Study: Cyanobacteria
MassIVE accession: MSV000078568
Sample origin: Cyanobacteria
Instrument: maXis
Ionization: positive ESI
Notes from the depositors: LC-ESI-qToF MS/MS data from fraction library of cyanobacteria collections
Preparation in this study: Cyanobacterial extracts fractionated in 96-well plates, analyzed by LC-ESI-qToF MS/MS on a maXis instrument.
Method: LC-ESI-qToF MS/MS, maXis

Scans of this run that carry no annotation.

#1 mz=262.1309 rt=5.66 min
# top (50-100%)
172.1160 / 262.1273
# high (20-50%)
116.0524
# mid (5-20%)
117.0572 / 133.9260 / 135.0708 / 173.1189 / 184.0310 / 202.0426 / 231.1445

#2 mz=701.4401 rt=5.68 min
# top (50-100%)
361.2336
# high (20-50%)
362.2376
# mid (5-20%)
363.2428 / 701.4450
# low (0-5%)
359.2363 / 362.9283 / 375.2028 / 407.1787 / 644.7394 / 699.3702

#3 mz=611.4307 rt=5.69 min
# top (50-100%)
317.2083
# high (20-50%)
318.2115
# mid (5-20%)
245.1283 / 309.1502 / 325.2293 / 361.2341
# low (0-5%)
123.0796 / 282.1488 / 358.2538 / 467.2881

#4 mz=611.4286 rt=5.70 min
# top (50-100%)
317.2077
# mid (5-20%)
135.0824 / 251.1883 / 315.2371 / 317.2543 / 318.2112 / 359.2480 / 361.2368 / 362.2264 / 384.2113

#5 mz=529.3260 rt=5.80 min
# top (50-100%)
529.3256
# high (20-50%)
432.2715
# mid (5-20%)
97.0310 / 307.1280 / 388.2705 / 389.6960 / 454.1116 / 455.0493 / 463.8965 / 527.2611

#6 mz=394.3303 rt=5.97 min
# top (50-100%)
394.3286
# high (20-50%)
392.3138
# mid (5-20%)
157.9817 / 237.1159 / 263.1295 / 271.1503 / 277.0777 / 289.1483 / 364.2062 / 391.1704

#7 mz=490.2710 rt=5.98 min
# top (50-100%)
490.2719
# high (20-50%)
406.1698
# mid (5-20%)
158.9939 / 161.1314 / 233.9731 / 314.0475 / 338.9080 / 383.1574 / 395.1875 / 426.2902

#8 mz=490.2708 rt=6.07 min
# top (50-100%)
490.2692
# mid (5-20%)
288.9229
# low (0-5%)
149.0686 / 170.0682 / 239.2417 / 356.9187 / 357.9362 / 443.7659 / 459.0564 / 485.7939

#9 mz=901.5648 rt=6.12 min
# top (50-100%)
901.5646
# mid (5-20%)
245.1285 / 301.1688 / 455.3122 / 803.7778 / 829.4478 / 843.1563 / 899.4719
# low (0-5%)
515.3196 / 859.8692

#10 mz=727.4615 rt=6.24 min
# top (50-100%)
727.4579
# mid (5-20%)
247.1801 / 247.2048 / 248.1423 / 273.1448 / 301.1429 / 329.1893 / 357.2101 / 383.2249 / 668.7855

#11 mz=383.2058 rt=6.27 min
# top (50-100%)
383.2025
# high (20-50%)
301.1385
# mid (5-20%)
253.0775 / 281.1375 / 302.1506 / 333.1798 / 343.2183 / 351.2281 / 363.1179 / 381.1245

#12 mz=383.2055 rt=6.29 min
# top (50-100%)
383.2050
# high (20-50%)
301.1412
# mid (5-20%)
302.1434 / 303.1476 / 363.1102
# low (0-5%)
149.0273 / 307.1868 / 363.3076 / 364.1083 / 381.1199

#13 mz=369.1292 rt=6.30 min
# top (50-100%)
301.1411
# mid (5-20%)
55.0509 / 82.9108 / 162.1382 / 165.0092 / 238.9903 / 300.0402 / 302.1421 / 311.0741 / 313.0639

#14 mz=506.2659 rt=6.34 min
# top (50-100%)
506.2639
# mid (5-20%)
150.0943 / 164.1080 / 192.0992 / 227.1227 / 381.1856 / 434.2464 / 435.2500 / 439.1487 / 442.2939

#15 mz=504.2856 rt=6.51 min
# top (50-100%)
504.2851
# mid (5-20%)
135.0848 / 356.9209 / 359.2082 / 423.6566 / 438.1978 / 502.2776
# low (0-5%)
179.1080 / 357.1729 / 416.1897

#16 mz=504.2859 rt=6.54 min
# top (50-100%)
504.2842
# mid (5-20%)
290.1374
# low (0-5%)
136.0696 / 262.1040 / 275.0314 / 285.2296 / 415.1818 / 458.8694 / 462.2220 / 501.3097

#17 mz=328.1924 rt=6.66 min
# top (50-100%)
328.1919
# mid (5-20%)
144.0982 / 145.1033 / 169.1119 / 177.1344 / 237.1802 / 266.1628 / 294.3044 / 322.6757 / 326.2438

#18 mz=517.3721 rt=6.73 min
# top (50-100%)
517.3697
# mid (5-20%)
137.0600 / 353.2300 / 374.2278 / 394.1943 / 401.0555 / 470.6664 / 498.4743 / 510.2444 / 515.2758

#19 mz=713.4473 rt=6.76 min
# top (50-100%)
713.4437
# high (20-50%)
600.3593
# mid (5-20%)
484.8243 / 601.3616 / 603.3867 / 680.6580 / 711.4188 / 711.6141
# low (0-5%)
389.2039 / 469.1951

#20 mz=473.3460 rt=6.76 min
# top (50-100%)
473.3442
# mid (5-20%)
100.0114 / 131.0898 / 200.9519 / 269.1674 / 288.9073 / 345.2452 / 365.8707 / 429.1166 / 435.1399

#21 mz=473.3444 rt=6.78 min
# top (50-100%)
473.3437
# mid (5-20%)
170.1069 / 186.9253 / 259.9363 / 273.1787 / 297.1822 / 301.1889 / 339.1821 / 422.9962 / 431.1308

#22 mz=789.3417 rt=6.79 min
# top (50-100%)
789.3378
# high (20-50%)
678.2695
# mid (5-20%)
137.1042 / 263.1773 / 491.2608 / 504.2115 / 676.2545 / 677.2625 / 679.2458 / 785.7449

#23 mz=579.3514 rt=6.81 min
# top (50-100%)
579.3504
# mid (5-20%)
111.0471 / 184.0820 / 301.1425 / 576.4050 / 577.3215
# low (0-5%)
175.0952 / 243.1317 / 300.2280 / 577.2159

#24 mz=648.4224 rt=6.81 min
# top (50-100%)
648.4201
# mid (5-20%)
138.0571 / 226.1160 / 264.1596 / 296.1857 / 393.2316
# low (0-5%)
70.0002 / 165.1241 / 297.1821 / 557.2343

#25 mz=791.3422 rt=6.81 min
# top (50-100%)
789.3409 / 791.3393
# high (20-50%)
676.2533 / 678.2535
# mid (5-20%)
183.1167 / 234.1113 / 303.1676 / 427.2909 / 677.2651 / 679.2577

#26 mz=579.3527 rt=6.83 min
# top (50-100%)
579.3513
# low (0-5%)
245.1191 / 301.1406 / 302.1445 / 450.8135 / 453.7465 / 551.9489 / 576.4017 / 577.1405 / 577.4254

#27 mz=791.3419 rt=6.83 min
# top (50-100%)
789.3425 / 791.3384
# high (20-50%)
676.2570 / 678.2580
# mid (5-20%)
234.1096 / 352.0483 / 354.0490 / 677.2586 / 679.2560
# low (0-5%)
347.1979

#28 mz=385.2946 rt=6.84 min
# top (50-100%)
385.2924
# mid (5-20%)
161.1339 / 180.1453 / 214.0601 / 244.0889 / 259.0648 / 307.6720 / 347.6907 / 370.2621 / 383.2608

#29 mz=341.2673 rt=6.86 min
# top (50-100%)
341.2672
# mid (5-20%)
138.9994 / 157.0127 / 181.1163 / 207.0972 / 212.9465 / 241.8988 / 249.8843 / 275.1101 / 319.0789

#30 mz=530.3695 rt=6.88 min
# top (50-100%)
530.3684
# high (20-50%)
121.0672 / 401.2170
# mid (5-20%)
107.0491 / 215.0542 / 321.2412 / 332.3273 / 346.6674 / 488.2141 / 527.3309

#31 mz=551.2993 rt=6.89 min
# top (50-100%)
551.2965
# high (20-50%)
549.2440
# mid (5-20%)
220.9395 / 246.9452 / 293.1176 / 333.1513 / 401.1757 / 526.9723 / 548.7417 / 549.4178

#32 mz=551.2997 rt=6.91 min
# top (50-100%)
551.2980
# high (20-50%)
549.2490
# mid (5-20%)
179.1105 / 241.0917 / 316.2343 / 354.1739 / 372.1640 / 405.2639 / 408.2419 / 512.4009

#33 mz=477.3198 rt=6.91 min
# top (50-100%)
477.3227
# high (20-50%)
440.3497
# mid (5-20%)
161.0607 / 163.1612 / 215.0892 / 245.1410 / 303.1024 / 360.8805 / 436.0398 / 452.2177

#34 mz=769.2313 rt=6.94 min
# top (50-100%)
396.1096
# high (20-50%)
218.1020 / 397.1134
# mid (5-20%)
391.2919 / 396.2796 / 398.1102 / 399.0019 / 399.2185 / 676.3458 / 767.4412

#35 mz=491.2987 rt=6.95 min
# top (50-100%)
491.2988
# mid (5-20%)
153.0509
# low (0-5%)
218.1000 / 229.1400 / 241.1057 / 309.2076 / 372.1832 / 379.1765 / 419.1986 / 432.2977

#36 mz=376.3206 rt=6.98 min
# top (50-100%)
309.2059 / 376.3202
# high (20-50%)
310.2046
# mid (5-20%)
172.1151 / 201.0794 / 219.0840 / 223.2113 / 308.1018 / 333.1625 / 355.7225

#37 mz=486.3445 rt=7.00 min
# top (50-100%)
486.3420
# high (20-50%)
357.1926
# mid (5-20%)
87.0437 / 165.0894 / 233.1880 / 254.1364 / 358.1977 / 365.1357 / 469.3123 / 470.3088

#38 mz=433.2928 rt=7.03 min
# top (50-100%)
391.1052
# high (20-50%)
392.1089
# mid (5-20%)
140.9124 / 173.1391 / 227.1409 / 260.0938 / 379.2070 / 390.7096 / 393.1219 / 433.2951

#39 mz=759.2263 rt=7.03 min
# top (50-100%)
391.1072
# high (20-50%)
392.1063
# mid (5-20%)
103.0534 / 226.9520 / 242.1277 / 389.2678 / 390.3020 / 392.2924 / 395.8045 / 396.1163

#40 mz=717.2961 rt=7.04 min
# top (50-100%)
349.1773 / 391.1070
# high (20-50%)
350.1828
# mid (5-20%)
140.0750 / 210.1560 / 348.2880 / 349.2975 / 351.2545 / 392.1111 / 526.3234

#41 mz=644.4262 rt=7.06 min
# top (50-100%)
644.4275
# high (20-50%)
419.2865
# mid (5-20%)
275.1222 / 277.1800 / 319.2207 / 391.1009 / 420.2923 / 431.3208 / 432.3353 / 626.4066

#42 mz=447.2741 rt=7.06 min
# top (50-100%)
447.2706
# low (0-5%)
154.0602 / 174.1014 / 213.0755 / 331.2069 / 335.1509 / 341.9442 / 349.1783 / 369.1231 / 445.2697

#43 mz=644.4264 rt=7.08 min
# top (50-100%)
419.2870 / 644.4208
# high (20-50%)
431.3294
# mid (5-20%)
242.1496 / 418.7144 / 425.3291 / 465.2129 / 475.3111 / 479.2372 / 626.4222

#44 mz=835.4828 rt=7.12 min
# top (50-100%)
835.4803
# mid (5-20%)
288.9246 / 401.2778 / 451.2758 / 455.1869 / 473.9027 / 513.3477 / 561.3863 / 686.3521 / 789.4333

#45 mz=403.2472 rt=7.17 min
# top (50-100%)
403.2462
# mid (5-20%)
401.2691
# low (0-5%)
129.0701 / 133.1029 / 312.6878 / 325.2182 / 371.1743 / 375.7123 / 394.6735 / 401.2159

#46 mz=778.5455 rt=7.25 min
# top (50-100%)
376.3168 / 425.2147
# high (20-50%)
426.2198
# mid (5-20%)
289.1824 / 323.2161 / 365.1968 / 366.1945 / 375.2509 / 377.3234 / 427.2139

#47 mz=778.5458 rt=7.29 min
# top (50-100%)
425.2145
# high (20-50%)
376.3173 / 426.2199
# mid (5-20%)
120.0999 / 229.1553 / 365.1901 / 366.2061 / 374.3046 / 377.3179 / 759.5556

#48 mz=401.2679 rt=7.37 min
# top (50-100%)
401.2648
# high (20-50%)
399.2998
# mid (5-20%)
129.0181 / 174.0597 / 185.0810 / 259.1544 / 321.1798 / 321.2333 / 361.2251 / 386.2504

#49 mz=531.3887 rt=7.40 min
# top (50-100%)
531.3866
# mid (5-20%)
166.0927 / 193.0814 / 275.1402 / 288.7559 / 332.9629 / 355.2987 / 365.1453 / 495.2889 / 520.8237

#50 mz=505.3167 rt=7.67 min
# top (50-100%)
505.3152
# mid (5-20%)
136.9251 / 154.0531 / 169.0472 / 176.1663 / 177.1238 / 235.2105 / 265.1443 / 384.1760 / 442.0215

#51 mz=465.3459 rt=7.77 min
# top (50-100%)
465.3437
# mid (5-20%)
365.1872 / 445.1529 / 463.2873
# low (0-5%)
341.1805 / 396.2051 / 409.7474 / 427.8038 / 440.7008 / 446.2148

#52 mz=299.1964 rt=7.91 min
# top (50-100%)
299.1958
# mid (5-20%)
109.1015 / 113.0952 / 133.1488 / 135.1195 / 185.1668 / 237.2262 / 257.2500 / 274.1637 / 297.2961

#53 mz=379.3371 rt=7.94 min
# top (50-100%)
379.3371
# mid (5-20%)
157.1017 / 158.1042 / 293.1771 / 312.1969 / 362.2148 / 363.3090 / 376.3158 / 377.1681 / 377.3171

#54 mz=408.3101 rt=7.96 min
# top (50-100%)
408.3076
# high (20-50%)
326.3050 / 327.2341
# mid (5-20%)
205.0812 / 283.1960 / 306.1448 / 324.2001 / 327.1918 / 327.3059 / 400.2193

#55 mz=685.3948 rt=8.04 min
# top (50-100%)
685.3917
# mid (5-20%)
129.0745 / 159.0791 / 228.9621 / 239.2503 / 278.0622 / 339.2155 / 361.2383 / 396.2324 / 551.8179

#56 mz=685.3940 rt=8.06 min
# top (50-100%)
685.3889
# low (0-5%)
139.0408 / 219.1005 / 221.1171 / 327.1850 / 359.1764 / 413.2513 / 494.4827 / 618.4643 / 681.5167

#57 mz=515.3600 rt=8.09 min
# top (50-100%)
515.3611
# mid (5-20%)
120.0953 / 208.0897 / 211.0513 / 215.0715 / 464.7448 / 495.2391 / 512.3553 / 513.3354 / 513.8248

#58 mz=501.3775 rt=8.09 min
# top (50-100%)
501.3744
# mid (5-20%)
226.9521 / 227.9454 / 236.0902 / 341.2564 / 356.2251 / 454.2126 / 465.3627 / 473.8108 / 485.2764

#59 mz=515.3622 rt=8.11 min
# top (50-100%)
515.3586
# mid (5-20%)
158.9609 / 211.2246 / 322.7288 / 436.2741 / 449.3098 / 469.2944 / 493.6677 / 513.3236 / 513.3610

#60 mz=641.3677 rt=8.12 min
# top (50-100%)
641.3654
# low (0-5%)
149.0563 / 158.0464 / 185.0987 / 199.1168 / 213.1204 / 359.6585 / 606.4313 / 639.3817 / 639.7560

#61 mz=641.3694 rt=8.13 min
# top (50-100%)
641.3671
# low (0-5%)
215.0643 / 260.1034 / 333.2383 / 344.1303 / 516.7528 / 529.2367 / 569.2634 / 600.2320 / 637.4105

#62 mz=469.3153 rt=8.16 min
# top (50-100%)
469.3143
# mid (5-20%)
466.5350 / 467.5398
# low (0-5%)
207.1095 / 259.9051 / 313.2056 / 409.1075 / 417.7708 / 445.7791 / 467.3109

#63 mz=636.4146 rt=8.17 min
# top (50-100%)
333.2399
# high (20-50%)
149.0615 / 226.9520 / 636.4149
# mid (5-20%)
207.1468 / 327.2338 / 328.2303 / 335.2570 / 518.2383 / 546.2268

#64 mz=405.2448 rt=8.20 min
# top (50-100%)
327.2292
# high (20-50%)
328.2310
# mid (5-20%)
101.0027 / 244.1451 / 251.1948 / 269.1519 / 317.1659 / 345.2400 / 366.0089 / 405.2450

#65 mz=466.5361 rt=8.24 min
# top (50-100%)
466.5344
# mid (5-20%)
155.0872 / 163.0954 / 204.2413 / 237.2236 / 252.1296 / 264.9667 / 320.2964 / 335.1419 / 357.1770

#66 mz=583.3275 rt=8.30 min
# top (50-100%)
583.3243
# mid (5-20%)
226.9549 / 250.1860 / 581.3582
# low (0-5%)
227.9513 / 265.0663 / 318.1868 / 395.6658 / 461.7763 / 567.3381

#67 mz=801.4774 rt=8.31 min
# top (50-100%)
801.4729
# mid (5-20%)
243.0885 / 385.1796 / 427.1682 / 491.2604 / 522.2313 / 563.2807 / 633.3712 / 797.5010 / 799.4544

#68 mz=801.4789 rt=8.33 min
# top (50-100%)
801.4729
# mid (5-20%)
243.0822 / 308.2338 / 389.2355 / 491.2628 / 521.2207 / 550.2652 / 563.2871 / 634.3598 / 673.3854

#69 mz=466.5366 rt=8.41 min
# top (50-100%)
466.5313
# mid (5-20%)
145.0670 / 155.0856 / 201.0901 / 228.0833 / 230.1527 / 259.0835 / 337.2898 / 442.2047 / 463.2893

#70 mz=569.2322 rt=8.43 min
# top (50-100%)
569.2295
# mid (5-20%)
226.9583 / 362.9256 / 453.2412 / 566.2429 / 567.4442
# low (0-5%)
243.1627 / 307.1236 / 312.0889 / 312.2365

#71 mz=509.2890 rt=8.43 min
# top (50-100%)
509.2864
# mid (5-20%)
109.1033 / 137.1321 / 168.0470 / 201.0536 / 305.9215 / 314.0925 / 383.1383 / 469.3742 / 507.3319

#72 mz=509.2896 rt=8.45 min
# top (50-100%)
509.2871
# mid (5-20%)
136.0878 / 145.0191 / 205.1117 / 353.0542 / 384.1988 / 400.1910 / 435.2437 / 488.3739 / 506.2781

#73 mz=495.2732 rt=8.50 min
# top (50-100%)
495.2726
# mid (5-20%)
158.9666 / 243.1138 / 288.9199 / 390.3170 / 459.2277 / 459.6926 / 493.2738
# low (0-5%)
303.2413 / 492.3024

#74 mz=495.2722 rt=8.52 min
# top (50-100%)
495.2723
# mid (5-20%)
155.0291 / 226.9503 / 288.9239 / 360.9930
# low (0-5%)
191.0706 / 261.1770 / 276.1643 / 313.2864 / 429.7736

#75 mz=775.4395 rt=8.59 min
# top (50-100%)
399.2108
# high (20-50%)
401.2067
# mid (5-20%)
131.1040 / 148.1180 / 229.1253 / 315.2482 / 400.2149 / 613.7872 / 668.2466 / 713.2530

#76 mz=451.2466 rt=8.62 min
# top (50-100%)
451.2453
# mid (5-20%)
111.1187 / 130.8395 / 340.2977 / 394.2226 / 403.7147
# low (0-5%)
147.0901 / 303.1023 / 329.1532 / 367.3308

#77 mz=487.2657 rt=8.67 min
# top (50-100%)
487.2616
# mid (5-20%)
147.0804 / 156.1384 / 215.1766 / 226.9459 / 283.0687 / 288.9212 / 355.1816 / 455.1037 / 455.2418

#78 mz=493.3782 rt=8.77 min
# top (50-100%)
493.3742
# mid (5-20%)
97.0993 / 195.1046 / 256.2564 / 288.9228 / 360.1945 / 384.1558 / 434.4095 / 460.2802 / 463.8051

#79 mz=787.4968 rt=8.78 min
# top (50-100%)
787.4971
# high (20-50%)
535.2874
# mid (5-20%)
127.1125 / 201.1296 / 203.1753 / 242.9362 / 493.3784 / 780.8322 / 785.4825 / 785.5496

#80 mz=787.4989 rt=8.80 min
# top (50-100%)
787.4941
# high (20-50%)
493.2769
# mid (5-20%)
207.0315 / 284.6913 / 493.3871 / 494.2709 / 535.2852 / 536.2799 / 784.4767 / 785.4785

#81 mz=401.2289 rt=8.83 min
# top (50-100%)
401.2260
# mid (5-20%)
194.0947 / 221.0551 / 275.1335 / 331.1555 / 351.1869 / 352.1898 / 393.2289 / 394.2444 / 399.2177

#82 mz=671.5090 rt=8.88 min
# top (50-100%)
671.5040
# high (20-50%)
669.2883
# mid (5-20%)
265.9227 / 297.1451 / 519.3164 / 524.4081 / 538.3121 / 544.2617 / 557.2028 / 637.4691

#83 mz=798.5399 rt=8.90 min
# top (50-100%)
493.2773 / 677.3828 / 715.3997 / 717.4184 / 757.4499
# high (20-50%)
309.2383 / 591.3124 / 678.3846 / 785.4836
# mid (5-20%)
716.4073

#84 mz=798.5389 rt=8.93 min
# top (50-100%)
677.3896 / 715.4008
# high (20-50%)
501.3580 / 519.2900 / 585.4453 / 716.4063 / 717.4201 / 757.4418 / 785.4769 / 795.4809

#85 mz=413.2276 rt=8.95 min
# top (50-100%)
413.2269
# mid (5-20%)
137.1327 / 179.0416 / 226.9526 / 265.1190 / 301.2177 / 341.2536 / 354.3393 / 361.6818 / 393.2283

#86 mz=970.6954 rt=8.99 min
# top (50-100%)
970.6906
# mid (5-20%)
226.9500 / 446.3626 / 649.4276 / 967.6777
# low (0-5%)
136.0393 / 175.9841 / 296.1681 / 451.1137 / 770.8389

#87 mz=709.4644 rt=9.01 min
# top (50-100%)
709.4604
# mid (5-20%)
161.1364 / 163.0748 / 259.1289 / 268.9819 / 566.3153 / 570.7853 / 647.3956 / 657.4091 / 706.4763

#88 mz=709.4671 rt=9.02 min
# top (50-100%)
709.4672
# mid (5-20%)
180.1161 / 242.9245 / 244.1482 / 275.1653 / 303.2169 / 311.2411 / 368.0409 / 613.4808 / 680.4314

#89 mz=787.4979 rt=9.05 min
# top (50-100%)
785.4829 / 787.4981
# high (20-50%)
507.2594
# mid (5-20%)
139.1300 / 159.1194 / 316.1991 / 493.2734 / 494.2827 / 519.2872 / 775.9930

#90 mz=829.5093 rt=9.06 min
# top (50-100%)
829.5063
# high (20-50%)
827.4860
# mid (5-20%)
362.9307 / 371.1724 / 660.3900 / 701.4079 / 702.4294 / 727.3980 / 743.4383 / 825.5395

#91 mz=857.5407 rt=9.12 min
# top (50-100%)
857.5381
# low (0-5%)
110.0576 / 157.0986 / 226.9552 / 259.1699 / 271.1481 / 379.3932 / 431.2310 / 580.1276 / 853.4971

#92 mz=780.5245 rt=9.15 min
# top (50-100%)
780.5198
# mid (5-20%)
95.0514 / 161.1263 / 423.3465 / 424.3533 / 467.5336 / 493.2737 / 612.3423 / 777.4644 / 777.4984

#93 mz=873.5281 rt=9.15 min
# top (50-100%)
840.5419 / 873.5308
# high (20-50%)
804.4996 / 841.5341
# mid (5-20%)
447.2742 / 547.2509 / 594.3347 / 757.4443 / 803.4932 / 825.5010

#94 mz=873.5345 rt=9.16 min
# top (50-100%)
873.5312
# high (20-50%)
840.5356 / 841.5391
# mid (5-20%)
149.0955 / 226.9562 / 447.2744 / 459.2979 / 798.4807 / 803.4940 / 825.5057

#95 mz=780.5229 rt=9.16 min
# top (50-100%)
780.5178
# mid (5-20%)
195.0662 / 209.0844 / 287.1923 / 295.1177 / 469.2803 / 556.3246 / 761.4756 / 777.4990 / 778.4472

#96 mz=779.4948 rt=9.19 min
# top (50-100%)
779.4921
# high (20-50%)
469.2708
# mid (5-20%)
301.0863 / 349.2299 / 461.2507 / 493.2837 / 512.2429 / 533.2724 / 567.3057 / 677.3918

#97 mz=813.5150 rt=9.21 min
# top (50-100%)
813.5103
# mid (5-20%)
361.1888
# low (0-5%)
184.0848 / 276.1339 / 315.1993 / 318.1725 / 337.1767 / 453.1611 / 809.4763 / 811.4957

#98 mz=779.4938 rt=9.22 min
# top (50-100%)
779.4881
# high (20-50%)
469.2771 / 495.2919
# mid (5-20%)
301.0877 / 343.1353 / 371.1712 / 541.2985 / 567.3133 / 652.4154 / 691.4012

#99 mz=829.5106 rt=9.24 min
# top (50-100%)
796.5123 / 829.5052
# high (20-50%)
578.2972 / 781.4794 / 797.5078 / 827.4925
# mid (5-20%)
362.2065 / 387.2582 / 728.4343 / 741.4254

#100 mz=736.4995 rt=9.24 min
# top (50-100%)
736.4957
# low (0-5%)
139.0783 / 158.9650 / 237.2202 / 336.1367 / 463.3735 / 559.4379 / 563.3533 / 690.0950 / 733.4721
